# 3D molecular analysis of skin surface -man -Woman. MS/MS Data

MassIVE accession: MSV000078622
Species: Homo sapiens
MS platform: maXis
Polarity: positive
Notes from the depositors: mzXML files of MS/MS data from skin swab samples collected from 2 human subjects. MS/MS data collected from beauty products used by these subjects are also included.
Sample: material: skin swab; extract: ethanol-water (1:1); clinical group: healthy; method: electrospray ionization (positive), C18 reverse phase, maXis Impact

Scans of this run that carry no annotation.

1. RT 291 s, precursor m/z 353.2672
[137.090, 0.323]
[151.108, 0.419]
[177.127, 0.306]
[221.117, 0.355]
[223.130, 0.314]
[223.993, 0.306]
[239.102, 0.347]
[267.175, 0.403]
[284.002, 0.468]
[285.147, 0.436]
[291.136, 0.379]
[315.157, 0.290]
[319.183, 0.484]
[334.239, 0.419]
[335.856, 0.379]
[342.147, 0.411]
[351.212, 1.000]
[351.300, 0.355]

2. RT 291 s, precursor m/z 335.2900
[105.070, 0.593]
[108.996, 0.580]
[130.996, 0.420]
[137.130, 0.494]
[141.089, 0.543]
[151.111, 0.506]
[178.063, 0.444]
[245.076, 0.617]
[249.113, 0.420]
[259.009, 0.432]
[262.025, 0.580]
[263.244, 0.383]
[283.164, 0.716]
[315.079, 0.506]
[315.224, 0.518]
[316.276, 0.741]
[333.173, 0.777]
[333.193, 1.000]

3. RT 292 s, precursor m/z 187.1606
[128.959, 0.609]
[129.068, 1.000]
[168.080, 0.681]
[170.945, 0.464]

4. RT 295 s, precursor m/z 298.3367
[101.854, 0.219]
[107.072, 0.281]
[127.077, 0.306]
[139.146, 0.269]
[143.046, 0.213]
[183.142, 0.400]
[184.099, 0.244]
[185.143, 0.256]
[235.237, 0.288]
[242.102, 0.275]
[248.238, 0.206]
[250.251, 0.231]
[255.107, 0.288]
[278.243, 0.363]
[279.227, 0.275]
[280.265, 1.000]
[281.042, 0.219]
[281.257, 0.500]

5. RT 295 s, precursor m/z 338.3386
[77.095, 0.880]
[99.077, 0.741]
[151.966, 0.896]
[156.108, 0.845]
[167.103, 0.741]
[169.098, 0.793]
[189.063, 0.758]
[191.143, 0.776]
[196.080, 1.000]
[216.030, 0.741]
[263.018, 0.896]
[291.187, 0.793]
[293.153, 0.845]
[296.132, 0.741]
[320.261, 0.880]
[321.319, 0.896]
[326.401, 0.965]
[329.024, 0.896]

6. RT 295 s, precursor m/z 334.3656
[132.062, 0.348]
[159.048, 0.420]
[202.969, 0.500]
[203.106, 0.420]
[207.026, 0.357]
[220.097, 0.428]
[223.089, 0.438]
[235.097, 0.330]
[263.099, 0.330]
[298.270, 0.679]
[306.717, 0.393]
[309.109, 0.348]
[316.278, 1.000]
[316.338, 0.393]
[317.279, 0.688]
[329.133, 0.393]
[332.288, 0.393]
[332.803, 0.339]

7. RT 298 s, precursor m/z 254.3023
[109.102, 0.527]
[128.983, 0.446]
[165.023, 0.622]
[173.130, 0.432]
[219.212, 0.648]
[224.232, 1.000]
[225.028, 0.459]
[225.288, 0.406]
[236.240, 0.500]
[237.146, 0.406]
[239.129, 0.676]

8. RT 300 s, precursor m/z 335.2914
[100.972, 0.299]
[110.071, 0.311]
[119.105, 0.294]
[170.017, 0.316]
[223.091, 0.322]
[225.088, 0.322]
[258.094, 0.305]
[262.744, 0.367]
[275.085, 0.322]
[280.275, 0.373]
[294.353, 0.356]
[306.686, 0.316]
[307.155, 0.672]
[316.282, 1.000]
[317.293, 0.339]
[321.202, 0.339]
[333.161, 0.367]
[333.204, 0.582]

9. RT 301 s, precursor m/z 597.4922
[99.085, 0.484]
[124.082, 0.602]
[142.998, 0.484]
[149.133, 0.494]
[155.067, 0.537]
[177.058, 0.645]
[178.119, 0.570]
[205.069, 0.484]
[238.880, 0.752]
[282.092, 0.795]
[286.162, 0.635]
[313.202, 0.516]
[491.775, 0.548]
[574.986, 0.505]
[594.322, 0.817]
[594.581, 1.000]
[595.308, 0.828]
[595.342, 0.537]

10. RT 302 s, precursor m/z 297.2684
[75.007, 0.871]
[105.068, 0.648]
[107.046, 0.611]
[143.108, 0.963]
[162.134, 0.741]
[167.152, 0.630]
[191.178, 0.834]
[201.884, 0.630]
[219.135, 0.852]
[237.152, 1.000]
[239.086, 0.759]
[240.242, 0.648]
[243.128, 0.945]
[253.108, 0.722]
[258.250, 0.648]
[260.211, 0.704]
[280.265, 0.852]
[281.218, 0.667]

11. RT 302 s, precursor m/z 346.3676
[97.059, 0.213]
[112.099, 0.254]
[143.001, 0.244]
[163.895, 0.244]
[189.115, 0.228]
[192.034, 0.289]
[195.100, 0.239]
[227.201, 0.335]
[228.206, 0.239]
[241.224, 0.218]
[247.166, 0.254]
[269.137, 0.284]
[271.060, 0.223]
[291.195, 0.223]
[292.101, 0.223]
[307.104, 0.234]
[311.218, 0.502]
[344.278, 1.000]

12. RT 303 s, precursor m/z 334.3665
[97.098, 0.244]
[120.063, 0.267]
[130.996, 0.278]
[171.114, 0.228]
[223.065, 0.244]
[223.086, 0.228]
[273.121, 0.278]
[273.174, 0.228]
[277.142, 0.228]
[289.183, 0.233]
[298.272, 0.433]
[313.318, 0.256]
[314.263, 0.244]
[316.279, 1.000]
[316.667, 0.261]
[317.284, 0.500]
[326.139, 0.239]
[332.314, 0.439]

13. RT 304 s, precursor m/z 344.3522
[111.079, 0.543]
[192.046, 0.716]
[222.047, 0.753]
[224.095, 0.605]
[227.179, 0.518]
[227.203, 0.617]
[230.252, 0.580]
[231.059, 0.531]
[240.229, 0.642]
[257.937, 0.543]
[262.135, 0.593]
[263.176, 0.556]
[268.237, 0.740]
[285.133, 0.654]
[285.199, 1.000]
[300.138, 0.605]
[301.139, 0.580]
[311.216, 0.556]

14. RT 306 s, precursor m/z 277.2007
[129.065, 0.629]
[149.130, 0.597]
[185.934, 0.790]
[189.881, 0.758]
[203.175, 0.532]
[204.180, 0.677]
[211.986, 0.790]
[212.200, 0.806]
[220.173, 0.919]
[222.191, 0.758]
[231.204, 0.452]
[239.203, 0.677]
[240.210, 0.564]
[257.257, 1.000]
[259.197, 0.645]
[275.131, 0.484]
[275.170, 0.548]
[275.269, 0.629]

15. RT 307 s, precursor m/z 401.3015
[100.050, 0.788]
[103.072, 0.550]
[109.100, 0.600]
[135.114, 0.625]
[171.134, 1.000]
[181.020, 0.650]
[211.103, 0.700]
[230.155, 0.762]
[311.141, 0.713]
[312.198, 0.600]
[331.939, 0.662]
[347.957, 0.563]
[355.170, 0.625]
[359.137, 0.825]
[378.148, 0.625]
[383.180, 0.613]
[399.212, 0.750]
[399.716, 0.588]

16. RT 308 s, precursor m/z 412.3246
[99.041, 0.968]
[131.012, 0.919]
[135.084, 0.903]
[201.129, 0.629]
[213.047, 0.855]
[261.129, 1.000]
[265.142, 0.936]
[281.151, 0.693]
[323.190, 0.613]
[330.117, 0.839]
[345.097, 0.742]
[349.168, 0.645]
[350.083, 0.807]
[351.149, 0.758]
[393.450, 0.855]
[395.252, 0.742]
[409.245, 0.807]
[410.215, 0.677]

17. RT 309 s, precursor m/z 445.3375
[123.046, 0.415]
[133.085, 0.738]
[171.133, 0.408]
[266.083, 0.446]
[274.138, 0.477]
[276.096, 0.469]
[307.264, 0.438]
[345.663, 0.431]
[386.988, 0.415]
[387.208, 0.523]
[415.688, 0.477]
[434.744, 0.508]
[435.259, 0.454]
[442.345, 0.408]
[443.243, 0.569]
[443.262, 0.654]
[443.272, 0.815]
[443.359, 1.000]

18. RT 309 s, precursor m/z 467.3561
[113.085, 0.390]
[140.062, 0.414]
[159.930, 0.398]
[165.095, 0.398]
[171.137, 1.000]
[221.146, 0.422]
[258.135, 0.445]
[282.147, 0.375]
[289.102, 0.461]
[295.139, 0.359]
[313.107, 0.414]
[331.171, 0.406]
[332.189, 0.390]
[433.069, 0.437]
[452.371, 0.437]
[460.756, 0.453]
[465.242, 0.703]
[465.278, 0.516]

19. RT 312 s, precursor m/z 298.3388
[112.936, 0.226]
[113.063, 0.332]
[121.100, 0.201]
[135.116, 0.186]
[139.112, 0.191]
[149.130, 0.206]
[166.951, 0.236]
[183.085, 0.226]
[206.928, 0.276]
[223.207, 0.211]
[239.159, 0.236]
[250.243, 0.206]
[263.169, 0.276]
[279.099, 0.342]
[279.195, 0.246]
[280.260, 1.000]
[280.297, 0.286]
[281.265, 0.372]

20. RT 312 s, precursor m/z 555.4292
[109.068, 1.000]
[121.100, 0.833]
[144.106, 0.788]
[206.894, 0.848]
[223.082, 0.697]
[255.128, 0.712]
[257.818, 0.772]
[316.110, 0.772]
[337.103, 0.712]
[341.208, 0.818]
[349.257, 0.788]
[359.125, 0.697]
[359.808, 0.788]
[405.942, 0.682]
[480.749, 0.727]
[539.322, 0.879]
[546.323, 1.000]
[553.079, 0.712]

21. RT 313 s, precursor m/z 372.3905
[155.099, 0.175]
[155.886, 0.194]
[175.143, 0.217]
[187.157, 0.179]
[191.183, 0.186]
[207.135, 0.205]
[218.887, 0.167]
[219.096, 0.198]
[240.037, 0.198]
[254.213, 0.179]
[261.084, 0.194]
[279.195, 0.167]
[280.187, 0.175]
[297.248, 0.179]
[313.213, 1.000]
[329.246, 0.171]
[350.206, 0.221]
[370.297, 0.202]

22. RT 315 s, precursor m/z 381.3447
[181.105, 0.896]
[203.064, 0.724]
[206.124, 0.724]
[211.146, 0.948]
[222.087, 0.776]
[222.883, 0.776]
[225.173, 0.741]
[233.153, 0.914]
[249.077, 0.810]
[289.141, 0.776]
[290.137, 1.000]
[291.097, 0.810]
[294.151, 0.724]
[303.962, 0.758]
[325.143, 0.810]
[356.934, 0.707]
[363.221, 0.793]
[379.210, 0.758]

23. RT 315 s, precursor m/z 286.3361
[95.085, 0.059]
[121.102, 0.073]
[153.941, 0.062]
[186.110, 0.062]
[191.971, 0.056]
[197.191, 0.073]
[225.224, 0.073]
[234.227, 0.058]
[235.093, 0.056]
[237.019, 0.056]
[238.253, 0.327]
[247.128, 0.064]
[251.259, 0.090]
[268.262, 1.000]
[269.265, 0.370]
[270.963, 0.058]
[279.185, 0.077]
[284.289, 0.056]

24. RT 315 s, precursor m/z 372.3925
[119.085, 0.290]
[176.129, 0.284]
[192.177, 0.265]
[217.934, 0.316]
[227.128, 0.336]
[240.010, 0.278]
[250.118, 0.297]
[253.221, 0.632]
[255.249, 0.310]
[266.969, 0.297]
[293.114, 0.284]
[297.258, 0.297]
[298.072, 0.290]
[313.212, 1.000]
[331.145, 0.310]
[353.270, 0.278]
[357.239, 0.336]
[370.272, 0.290]

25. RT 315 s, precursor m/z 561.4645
[171.100, 0.386]
[193.083, 0.338]
[227.131, 0.434]
[250.266, 0.338]
[277.094, 0.365]
[337.242, 0.338]
[343.181, 0.338]
[346.192, 0.331]
[349.190, 0.324]
[383.671, 0.434]
[416.686, 0.331]
[447.252, 0.455]
[450.670, 0.352]
[453.238, 0.359]
[461.246, 0.331]
[557.313, 0.469]
[559.257, 0.338]
[559.321, 1.000]

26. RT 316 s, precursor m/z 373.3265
[139.037, 0.177]
[147.045, 0.174]
[151.068, 0.163]
[253.213, 0.223]
[254.219, 0.167]
[254.230, 0.152]
[268.261, 0.759]
[269.266, 0.181]
[282.952, 0.156]
[313.212, 1.000]
[314.211, 0.408]
[329.155, 0.209]
[336.285, 0.202]
[351.197, 0.156]
[366.383, 0.188]
[371.210, 0.223]
[371.313, 0.181]
[371.348, 0.184]

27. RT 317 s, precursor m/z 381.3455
[111.083, 1.000]
[121.107, 0.804]
[143.086, 0.840]
[150.099, 0.822]
[211.994, 0.768]
[259.270, 0.857]
[261.190, 0.857]
[265.180, 0.786]
[287.003, 0.875]
[311.186, 0.822]
[339.115, 0.929]
[369.123, 0.893]
[372.192, 0.804]
[374.164, 0.840]
[375.945, 0.857]
[379.201, 0.840]
[379.246, 0.768]
[381.343, 0.965]

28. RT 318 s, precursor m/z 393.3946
[132.100, 0.731]
[151.810, 0.836]
[193.169, 0.791]
[221.083, 0.911]
[233.259, 0.731]
[245.224, 0.866]
[246.102, 0.851]
[264.241, 1.000]
[270.934, 0.851]
[290.259, 0.642]
[291.239, 0.717]
[304.878, 0.776]
[305.125, 0.717]
[337.234, 0.747]
[349.171, 0.747]
[362.690, 0.687]
[365.203, 0.687]
[391.208, 0.881]

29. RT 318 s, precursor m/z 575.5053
[187.107, 0.557]
[211.131, 0.568]
[227.137, 0.591]
[228.133, 0.580]
[232.127, 0.557]
[249.074, 0.682]
[293.207, 0.580]
[319.177, 0.671]
[341.240, 0.682]
[400.247, 0.921]
[415.234, 0.864]
[416.263, 0.557]
[442.268, 0.557]
[455.273, 0.659]
[471.305, 0.568]
[559.325, 0.784]
[569.594, 0.762]
[573.327, 1.000]

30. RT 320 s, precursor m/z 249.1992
[170.120, 0.714]
[192.997, 0.898]
[195.071, 0.857]
[221.752, 1.000]
[227.088, 0.816]
[229.006, 0.653]

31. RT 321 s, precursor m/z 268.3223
[99.043, 0.700]
[107.086, 0.800]
[107.137, 0.217]
[147.888, 0.450]
[151.049, 1.000]
[167.856, 0.600]
[176.864, 0.466]
[203.177, 0.483]
[213.041, 0.633]
[228.082, 0.883]
[235.117, 0.567]
[245.088, 0.300]
[255.274, 0.983]
[266.146, 0.683]
[266.244, 0.300]

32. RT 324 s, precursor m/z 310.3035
[125.094, 0.267]
[135.005, 0.267]
[149.130, 0.257]
[177.121, 0.230]
[179.105, 0.203]
[209.109, 0.230]
[224.162, 0.262]
[225.155, 0.208]
[239.039, 0.246]
[268.265, 0.952]
[271.157, 0.225]
[273.186, 0.273]
[277.223, 0.214]
[288.130, 0.326]
[291.191, 1.000]
[292.194, 0.422]
[308.163, 0.267]
[308.198, 0.235]

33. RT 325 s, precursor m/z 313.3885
[100.967, 0.467]
[105.069, 0.450]
[130.122, 0.317]
[131.082, 0.367]
[147.115, 0.367]
[153.098, 0.392]
[156.146, 0.325]
[163.108, 0.367]
[167.861, 0.425]
[191.130, 0.308]
[209.117, 0.408]
[215.172, 0.417]
[254.149, 0.333]
[261.218, 0.392]
[268.262, 1.000]
[269.266, 0.325]
[279.233, 0.525]
[311.154, 0.450]

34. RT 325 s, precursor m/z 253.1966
[98.983, 0.640]
[175.158, 0.591]
[179.035, 0.509]
[184.025, 0.738]
[207.108, 0.607]
[209.140, 0.279]
[211.119, 0.476]
[216.224, 0.607]
[217.132, 0.558]
[217.159, 0.771]
[219.169, 0.820]
[231.121, 1.000]
[234.144, 0.623]
[237.150, 0.558]
[237.184, 0.705]
[237.233, 0.689]
[239.045, 0.738]
[251.154, 0.574]

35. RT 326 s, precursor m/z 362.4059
[129.040, 0.485]
[135.111, 0.369]
[147.874, 0.369]
[185.115, 0.377]
[197.049, 0.423]
[241.000, 0.369]
[248.101, 0.392]
[265.164, 0.477]
[267.128, 0.385]
[280.130, 0.431]
[294.007, 0.408]
[297.076, 0.423]
[308.293, 0.439]
[319.148, 0.392]
[319.177, 0.362]
[326.315, 0.585]
[344.313, 1.000]
[345.316, 0.669]

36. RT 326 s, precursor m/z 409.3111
[110.867, 0.761]
[121.104, 0.642]
[157.058, 0.687]
[205.154, 0.597]
[209.120, 0.746]
[253.151, 0.672]
[283.695, 0.612]
[284.044, 0.851]
[286.322, 0.836]
[293.178, 0.761]
[346.243, 0.627]
[348.145, 0.806]
[349.200, 0.672]
[354.220, 0.716]
[359.170, 0.612]
[392.250, 0.657]
[406.699, 0.716]
[407.238, 1.000]

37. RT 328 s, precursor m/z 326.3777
[167.097, 0.360]
[179.030, 0.430]
[193.127, 0.544]
[197.128, 0.535]
[266.206, 0.614]
[267.212, 0.517]
[273.184, 0.395]
[276.273, 0.439]
[278.288, 0.430]
[280.297, 0.395]
[282.283, 0.403]
[285.272, 0.702]
[290.279, 0.403]
[297.141, 0.377]
[297.199, 0.368]
[308.295, 1.000]
[309.314, 0.412]
[324.249, 0.403]

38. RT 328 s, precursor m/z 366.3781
[93.909, 0.700]
[95.048, 0.617]
[110.976, 0.667]
[161.979, 0.883]
[168.045, 0.867]
[189.127, 0.717]
[229.147, 0.634]
[234.190, 0.817]
[248.208, 0.700]
[283.136, 0.901]
[321.154, 0.733]
[322.207, 0.717]
[323.336, 0.867]
[341.193, 1.000]
[341.704, 0.733]
[347.188, 0.684]
[348.246, 0.717]
[364.679, 0.667]

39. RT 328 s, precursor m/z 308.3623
[94.899, 0.829]
[107.082, 0.579]
[128.115, 0.750]
[128.997, 0.671]
[153.024, 0.698]
[154.188, 0.711]
[160.060, 0.750]
[172.990, 0.632]
[176.079, 0.540]
[218.084, 0.711]
[245.185, 0.619]
[249.149, 0.619]
[253.113, 0.527]
[261.123, 0.605]
[273.189, 0.540]
[291.199, 1.000]
[293.165, 0.619]
[306.263, 0.540]

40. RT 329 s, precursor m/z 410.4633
[97.070, 0.645]
[109.112, 1.000]
[113.097, 0.726]
[143.110, 0.871]
[151.911, 0.887]
[184.063, 0.661]
[189.130, 0.774]
[207.028, 0.758]
[264.128, 0.694]
[311.108, 0.710]
[319.732, 0.726]
[336.956, 0.790]
[355.698, 0.677]
[357.197, 0.984]
[363.980, 0.726]
[367.233, 0.855]
[376.312, 0.661]
[408.237, 0.790]

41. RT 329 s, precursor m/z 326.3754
[107.072, 0.877]
[151.144, 0.816]
[181.151, 0.816]
[197.186, 0.735]
[205.194, 0.694]
[226.106, 0.898]
[237.221, 0.755]
[240.061, 1.000]
[246.193, 0.837]
[263.217, 0.776]
[268.203, 0.857]
[268.276, 0.694]
[283.139, 0.980]
[285.270, 0.857]
[291.199, 0.877]
[308.230, 0.837]
[308.293, 0.735]
[324.177, 0.755]

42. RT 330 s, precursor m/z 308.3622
[134.070, 0.320]
[137.005, 0.278]
[149.106, 0.327]
[168.040, 0.354]
[172.987, 0.285]
[175.106, 0.320]
[179.105, 0.278]
[188.960, 0.396]
[193.124, 0.333]
[209.043, 0.271]
[214.105, 0.354]
[221.027, 0.320]
[223.144, 0.306]
[255.118, 0.354]
[275.077, 0.313]
[291.190, 1.000]
[293.208, 0.361]
[306.265, 0.292]

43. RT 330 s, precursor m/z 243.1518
[93.884, 0.591]
[130.091, 0.773]
[155.022, 0.530]
[161.058, 0.939]
[165.124, 0.606]
[169.091, 0.546]
[171.981, 0.636]
[176.994, 0.667]
[181.193, 0.667]
[185.071, 0.530]
[191.064, 0.818]
[200.991, 0.924]
[205.179, 1.000]
[208.154, 0.546]
[212.051, 0.546]
[226.180, 0.606]
[227.160, 0.697]
[239.085, 0.546]

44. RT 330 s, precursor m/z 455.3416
[123.039, 0.868]
[131.089, 1.000]
[153.125, 0.792]
[204.106, 0.962]
[233.113, 0.849]
[245.113, 0.792]
[295.120, 0.962]
[302.149, 0.811]
[311.228, 1.000]
[325.199, 0.849]
[353.213, 0.830]
[393.216, 0.943]
[410.198, 0.925]
[414.267, 0.811]
[418.222, 0.849]
[421.292, 0.887]
[453.253, 0.830]
[453.321, 0.868]

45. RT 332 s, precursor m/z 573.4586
[125.094, 0.923]
[133.088, 0.615]
[168.107, 0.705]
[299.213, 0.680]
[300.860, 0.692]
[310.112, 0.731]
[383.218, 0.641]
[387.194, 0.718]
[400.220, 0.692]
[412.745, 0.846]
[452.221, 0.641]
[482.224, 0.744]
[537.307, 0.744]
[548.510, 0.628]
[555.314, 0.718]
[555.352, 0.744]
[557.364, 1.000]
[571.257, 0.628]

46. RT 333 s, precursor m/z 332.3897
[97.102, 0.150]
[105.033, 0.218]
[149.063, 0.320]
[150.060, 0.184]
[217.132, 0.173]
[220.107, 0.154]
[263.162, 0.158]
[273.939, 0.162]
[274.101, 0.275]
[284.288, 0.327]
[294.242, 0.169]
[296.292, 0.530]
[314.261, 0.207]
[314.308, 1.000]
[315.312, 0.158]
[321.185, 0.241]
[330.152, 0.203]
[330.348, 0.165]

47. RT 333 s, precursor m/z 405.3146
[127.112, 0.949]
[192.072, 0.813]
[195.137, 0.813]
[203.172, 0.678]
[207.071, 0.678]
[209.912, 0.678]
[225.074, 0.881]
[240.086, 0.746]
[247.136, 1.000]
[249.140, 0.711]
[261.100, 0.711]
[276.164, 0.661]
[285.145, 0.711]
[296.290, 0.864]
[319.166, 0.847]
[362.663, 0.678]
[382.735, 0.779]
[403.691, 0.796]

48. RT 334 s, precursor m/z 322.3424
[78.994, 0.911]
[117.067, 0.839]
[123.116, 0.857]
[130.072, 0.661]
[147.122, 0.715]
[167.071, 0.929]
[169.086, 0.625]
[211.125, 0.804]
[223.043, 0.661]
[235.132, 0.697]
[261.019, 1.000]
[261.148, 0.786]
[263.158, 0.732]
[264.170, 0.589]
[265.186, 0.607]
[272.952, 0.875]
[287.235, 0.643]
[301.095, 0.786]

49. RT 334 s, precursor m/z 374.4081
[110.961, 0.443]
[133.962, 0.495]
[139.013, 0.526]
[149.060, 1.000]
[155.037, 0.433]
[158.099, 0.577]
[165.086, 0.598]
[177.094, 0.485]
[178.073, 0.454]
[256.237, 0.474]
[264.135, 0.546]
[268.269, 0.454]
[269.272, 0.464]
[319.202, 0.588]
[325.109, 0.474]
[327.277, 0.433]
[345.665, 0.443]
[353.157, 0.505]

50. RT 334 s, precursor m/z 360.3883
[161.096, 0.477]
[175.124, 0.500]
[192.031, 0.500]
[226.285, 0.545]
[227.097, 0.727]
[230.100, 0.636]
[232.087, 0.636]
[269.109, 0.659]
[271.990, 0.648]
[276.164, 0.489]
[281.187, 0.636]
[291.824, 0.477]
[301.016, 0.534]
[324.102, 0.477]
[343.249, 1.000]
[346.417, 0.534]
[347.332, 0.614]
[357.979, 0.523]

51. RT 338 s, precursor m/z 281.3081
[80.873, 0.582]
[107.086, 0.800]
[137.059, 0.818]
[177.174, 0.909]
[181.153, 0.764]
[185.163, 0.636]
[191.078, 0.982]
[233.150, 0.909]
[243.229, 0.436]
[245.182, 1.000]
[245.251, 0.764]
[247.168, 0.527]
[252.262, 0.673]
[259.049, 0.709]
[262.214, 0.491]
[263.123, 0.836]
[264.251, 0.927]
[279.188, 0.618]

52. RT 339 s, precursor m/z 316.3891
[105.028, 0.279]
[141.124, 0.323]
[149.058, 1.000]
[163.146, 0.215]
[166.080, 0.285]
[175.140, 0.228]
[175.847, 0.253]
[238.740, 0.291]
[249.177, 0.228]
[254.172, 0.234]
[280.235, 0.285]
[296.061, 0.386]
[296.294, 0.266]
[297.206, 0.285]
[298.308, 0.664]
[299.162, 0.506]
[312.057, 0.310]
[314.314, 0.304]

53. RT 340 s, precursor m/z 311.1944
[117.055, 0.285]
[123.112, 0.315]
[138.088, 0.291]
[139.107, 0.333]
[142.938, 1.000]
[147.137, 0.297]
[169.127, 0.358]
[211.064, 0.309]
[227.172, 0.364]
[239.143, 0.339]
[247.124, 0.297]
[256.174, 0.321]
[268.265, 0.333]
[276.055, 0.376]
[291.097, 0.333]
[291.239, 0.297]
[309.126, 0.497]
[311.190, 0.370]

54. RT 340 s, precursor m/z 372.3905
[105.065, 0.089]
[107.082, 0.085]
[110.934, 0.131]
[123.079, 0.120]
[136.926, 0.096]
[143.102, 0.089]
[218.245, 0.098]
[253.053, 0.131]
[255.233, 1.000]
[263.152, 0.102]
[268.263, 0.136]
[279.228, 0.089]
[293.172, 0.087]
[311.126, 0.111]
[315.250, 0.105]
[326.158, 0.091]
[328.142, 0.091]
[361.153, 0.116]

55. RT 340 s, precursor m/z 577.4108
[129.055, 0.147]
[142.940, 0.155]
[197.105, 0.123]
[205.085, 0.150]
[271.160, 0.147]
[292.160, 0.125]
[293.172, 0.134]
[311.084, 0.131]
[311.120, 1.000]
[312.133, 0.153]
[367.229, 0.134]
[473.269, 0.125]
[495.774, 0.193]
[520.199, 0.125]
[539.358, 0.163]
[559.955, 0.210]
[575.346, 0.223]
[575.396, 0.177]

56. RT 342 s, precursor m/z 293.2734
[137.064, 0.441]
[142.145, 0.370]
[151.107, 0.346]
[160.134, 1.000]
[161.138, 0.433]
[167.141, 0.291]
[187.151, 0.425]
[248.067, 0.291]
[249.184, 0.339]
[251.063, 0.362]
[253.192, 0.291]
[260.114, 0.441]
[265.164, 0.472]
[274.177, 0.417]
[277.223, 0.378]
[281.918, 0.394]
[282.915, 0.323]
[291.158, 0.409]

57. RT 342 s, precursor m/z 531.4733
[212.130, 0.589]
[213.009, 0.624]
[221.115, 0.600]
[238.808, 0.518]
[242.284, 0.589]
[309.108, 0.542]
[309.692, 0.824]
[325.164, 0.494]
[343.158, 0.565]
[370.206, 0.647]
[373.133, 0.494]
[417.287, 0.542]
[435.233, 0.542]
[437.290, 0.542]
[451.316, 0.624]
[462.289, 0.741]
[528.420, 0.530]
[529.347, 1.000]

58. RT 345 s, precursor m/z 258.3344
[94.057, 0.143]
[104.078, 0.136]
[109.097, 0.155]
[123.083, 0.186]
[144.991, 0.171]
[167.851, 0.205]
[191.978, 0.171]
[201.098, 0.236]
[204.188, 0.140]
[221.085, 0.151]
[235.114, 0.132]
[240.273, 0.174]
[256.299, 1.000]

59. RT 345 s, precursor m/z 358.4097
[123.026, 0.325]
[161.129, 0.325]
[167.107, 0.285]
[237.150, 0.463]
[259.042, 0.350]
[267.157, 0.333]
[279.048, 0.293]
[292.293, 0.350]
[297.196, 0.366]
[315.290, 0.406]
[321.845, 0.268]
[322.307, 1.000]
[323.307, 0.285]
[323.346, 0.333]
[327.140, 0.447]
[339.268, 0.268]
[340.321, 0.333]
[356.200, 0.374]

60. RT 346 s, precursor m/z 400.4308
[95.085, 0.602]
[123.118, 0.636]
[127.112, 0.500]
[141.860, 0.523]
[156.890, 0.523]
[178.203, 0.670]
[207.185, 0.693]
[227.055, 0.500]
[239.235, 0.636]
[245.073, 0.511]
[246.045, 0.534]
[263.236, 0.602]
[274.958, 0.523]
[281.196, 0.648]
[281.244, 1.000]
[283.083, 0.534]
[337.676, 0.625]
[385.320, 0.523]
